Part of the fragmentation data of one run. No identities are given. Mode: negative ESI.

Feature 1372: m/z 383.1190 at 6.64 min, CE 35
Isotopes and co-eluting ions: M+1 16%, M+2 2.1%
Mass      rel. int.
-------------------
191.059   999

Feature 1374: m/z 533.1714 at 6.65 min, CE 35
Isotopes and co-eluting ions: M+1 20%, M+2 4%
Mass      rel. int.
-------------------
191.057   999

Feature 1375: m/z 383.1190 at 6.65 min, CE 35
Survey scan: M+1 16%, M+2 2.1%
Mass      rel. int.
-------------------
191.047   999
192.138   203

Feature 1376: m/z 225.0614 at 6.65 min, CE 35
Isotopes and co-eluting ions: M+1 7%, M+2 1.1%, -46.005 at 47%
Mass      rel. int.
-------------------
179.045   999

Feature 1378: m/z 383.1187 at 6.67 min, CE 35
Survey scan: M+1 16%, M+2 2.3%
Mass      rel. int.
-------------------
191.071   999

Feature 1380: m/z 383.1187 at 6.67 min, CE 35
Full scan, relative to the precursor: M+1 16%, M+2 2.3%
Mass      rel. int.
-------------------
191.033   999
192.124   119

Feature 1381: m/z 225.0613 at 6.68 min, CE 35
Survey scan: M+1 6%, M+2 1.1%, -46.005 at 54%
Mass      rel. int.
-------------------
179.066   999

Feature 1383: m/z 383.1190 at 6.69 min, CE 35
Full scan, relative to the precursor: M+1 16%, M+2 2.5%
Mass      rel. int.
-------------------
191.105   999

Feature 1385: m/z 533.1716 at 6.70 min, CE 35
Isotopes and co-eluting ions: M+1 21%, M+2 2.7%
Mass      rel. int.
-------------------
191.045   999

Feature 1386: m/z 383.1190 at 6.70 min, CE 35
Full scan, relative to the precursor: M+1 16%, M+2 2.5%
Mass      rel. int.
-------------------
191.035   999
192.139   126

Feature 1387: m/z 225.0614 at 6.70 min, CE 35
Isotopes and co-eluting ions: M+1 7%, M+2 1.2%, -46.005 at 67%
Mass      rel. int.
-------------------
178.966   999

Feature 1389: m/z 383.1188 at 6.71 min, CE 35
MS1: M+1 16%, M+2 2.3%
Mass      rel. int.
-------------------
191.055   999

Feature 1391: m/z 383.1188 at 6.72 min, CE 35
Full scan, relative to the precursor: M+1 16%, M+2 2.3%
Mass      rel. int.
-------------------
191.044   999
192.162   142

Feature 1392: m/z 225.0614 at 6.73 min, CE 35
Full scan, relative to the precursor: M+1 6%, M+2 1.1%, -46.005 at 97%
Mass      rel. int.
-------------------
178.946   999

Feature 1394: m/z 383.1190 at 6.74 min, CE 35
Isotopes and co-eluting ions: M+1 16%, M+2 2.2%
Mass      rel. int.
-------------------
191.064   999

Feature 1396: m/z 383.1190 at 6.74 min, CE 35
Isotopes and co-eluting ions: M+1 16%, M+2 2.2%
Mass      rel. int.
-------------------
191.090   999
192.159   225

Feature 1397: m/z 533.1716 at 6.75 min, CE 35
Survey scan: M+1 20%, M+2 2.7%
Mass      rel. int.
-------------------
191.047   999

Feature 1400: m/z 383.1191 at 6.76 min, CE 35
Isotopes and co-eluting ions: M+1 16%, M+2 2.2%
Mass      rel. int.
-------------------
191.068   999

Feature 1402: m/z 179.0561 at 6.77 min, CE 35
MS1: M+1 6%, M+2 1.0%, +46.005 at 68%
Mass      rel. int.
-------------------
74.993    290
81.111    53
87.114    58
98.978    193
125.100   133
143.014   437
161.099   999

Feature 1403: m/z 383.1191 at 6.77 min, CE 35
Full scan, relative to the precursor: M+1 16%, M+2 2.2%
Mass      rel. int.
-------------------
191.091   999
192.178   105

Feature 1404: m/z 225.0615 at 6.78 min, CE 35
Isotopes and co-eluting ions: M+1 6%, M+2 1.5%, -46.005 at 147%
Mass      rel. int.
-------------------
179.032   999

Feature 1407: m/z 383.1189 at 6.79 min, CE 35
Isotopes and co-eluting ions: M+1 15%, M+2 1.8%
Mass      rel. int.
-------------------
191.051   999

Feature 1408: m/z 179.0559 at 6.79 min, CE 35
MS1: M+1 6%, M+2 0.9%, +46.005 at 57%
Mass      rel. int.
-------------------
75.054    286
81.034    56
87.064    47
99.095    175
125.070   107
143.015   417
161.026   999

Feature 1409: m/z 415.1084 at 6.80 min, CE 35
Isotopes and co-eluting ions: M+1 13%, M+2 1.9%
Mass      rel. int.
-------------------
191.042   999
396.482   62

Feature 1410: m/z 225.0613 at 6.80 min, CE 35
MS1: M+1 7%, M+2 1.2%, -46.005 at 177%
Mass      rel. int.
-------------------
178.958   999

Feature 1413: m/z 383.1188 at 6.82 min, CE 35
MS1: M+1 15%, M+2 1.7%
Mass      rel. int.
-------------------
191.016   999

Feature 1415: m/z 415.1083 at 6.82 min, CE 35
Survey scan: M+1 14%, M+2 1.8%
Mass      rel. int.
-------------------
191.072   999
396.609   51

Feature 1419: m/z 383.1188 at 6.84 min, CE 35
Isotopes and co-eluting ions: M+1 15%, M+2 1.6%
Mass      rel. int.
-------------------
191.105   999

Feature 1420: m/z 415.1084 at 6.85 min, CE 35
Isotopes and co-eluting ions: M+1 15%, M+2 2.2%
Mass      rel. int.
-------------------
191.051   999
396.571   62

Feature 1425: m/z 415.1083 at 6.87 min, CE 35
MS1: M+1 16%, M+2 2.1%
Mass      rel. int.
-------------------
191.057   999
396.484   66

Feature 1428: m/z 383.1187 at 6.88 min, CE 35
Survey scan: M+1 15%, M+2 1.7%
Mass      rel. int.
-------------------
191.041   999

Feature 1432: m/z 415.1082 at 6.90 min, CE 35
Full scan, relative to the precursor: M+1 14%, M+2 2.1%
Mass      rel. int.
-------------------
191.021   999
396.748   57

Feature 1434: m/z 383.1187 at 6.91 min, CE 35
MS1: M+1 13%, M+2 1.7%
Mass      rel. int.
-------------------
191.090   999

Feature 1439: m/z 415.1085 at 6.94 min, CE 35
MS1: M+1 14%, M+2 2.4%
Mass      rel. int.
-------------------
191.053   999
396.276   62
396.940   39

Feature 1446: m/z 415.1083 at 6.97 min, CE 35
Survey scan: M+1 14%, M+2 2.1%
Mass      rel. int.
-------------------
191.070   999
396.882   91

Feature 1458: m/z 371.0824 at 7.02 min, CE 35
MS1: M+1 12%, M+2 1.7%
Mass      rel. int.
-------------------
179.011   999
191.156   33
325.068   56

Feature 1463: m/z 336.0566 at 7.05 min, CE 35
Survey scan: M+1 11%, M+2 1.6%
Mass      rel. int.
-------------------
144.035   787
173.091   123
317.852   999

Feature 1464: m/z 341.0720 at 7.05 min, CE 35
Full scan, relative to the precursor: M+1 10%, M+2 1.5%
Mass      rel. int.
-------------------
149.059   999
178.995   34

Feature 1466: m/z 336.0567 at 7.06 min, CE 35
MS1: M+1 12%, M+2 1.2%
Mass      rel. int.
-------------------
144.152   954
172.988   143
317.287   162
317.925   999

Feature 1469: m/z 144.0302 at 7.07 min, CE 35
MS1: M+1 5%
Mass      rel. int.
-------------------
82.020    735
100.026   999
116.022   52
126.103   34

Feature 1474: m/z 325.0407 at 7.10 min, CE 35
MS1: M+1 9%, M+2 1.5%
Mass      rel. int.
-------------------
115.035   71
132.983   999

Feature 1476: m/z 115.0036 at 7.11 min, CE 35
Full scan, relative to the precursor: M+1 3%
Mass      rel. int.
-------------------
70.977    999

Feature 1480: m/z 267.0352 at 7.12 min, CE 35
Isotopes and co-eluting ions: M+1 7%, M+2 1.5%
Mass      rel. int.
-------------------
132.974   999

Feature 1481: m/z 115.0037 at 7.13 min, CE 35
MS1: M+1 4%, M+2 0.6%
Mass      rel. int.
-------------------
71.023    999

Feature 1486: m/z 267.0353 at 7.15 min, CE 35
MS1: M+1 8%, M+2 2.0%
Mass      rel. int.
-------------------
133.011   999

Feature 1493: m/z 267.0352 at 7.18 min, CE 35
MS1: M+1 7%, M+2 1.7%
Mass      rel. int.
-------------------
115.089   32
132.998   999
220.984   59

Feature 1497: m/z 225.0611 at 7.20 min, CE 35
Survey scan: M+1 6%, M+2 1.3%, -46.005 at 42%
Mass      rel. int.
-------------------
178.961   999

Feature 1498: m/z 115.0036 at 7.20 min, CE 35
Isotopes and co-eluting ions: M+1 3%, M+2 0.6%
Mass      rel. int.
-------------------
71.019    999

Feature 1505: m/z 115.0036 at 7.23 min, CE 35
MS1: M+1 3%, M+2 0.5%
Mass      rel. int.
-------------------
70.975    999

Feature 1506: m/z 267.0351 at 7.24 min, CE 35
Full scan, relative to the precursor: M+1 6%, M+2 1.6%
Mass      rel. int.
-------------------
132.972   999
221.097   77

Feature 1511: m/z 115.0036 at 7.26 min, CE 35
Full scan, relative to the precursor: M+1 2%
Mass      rel. int.
-------------------
71.016    999

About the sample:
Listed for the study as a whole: Jatropha curcas, blank sample
MS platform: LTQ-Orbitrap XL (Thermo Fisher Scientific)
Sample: organism: Jatropha curcas; tissue: fruit; isolate: KDRI2022_SE15_JC0002
Data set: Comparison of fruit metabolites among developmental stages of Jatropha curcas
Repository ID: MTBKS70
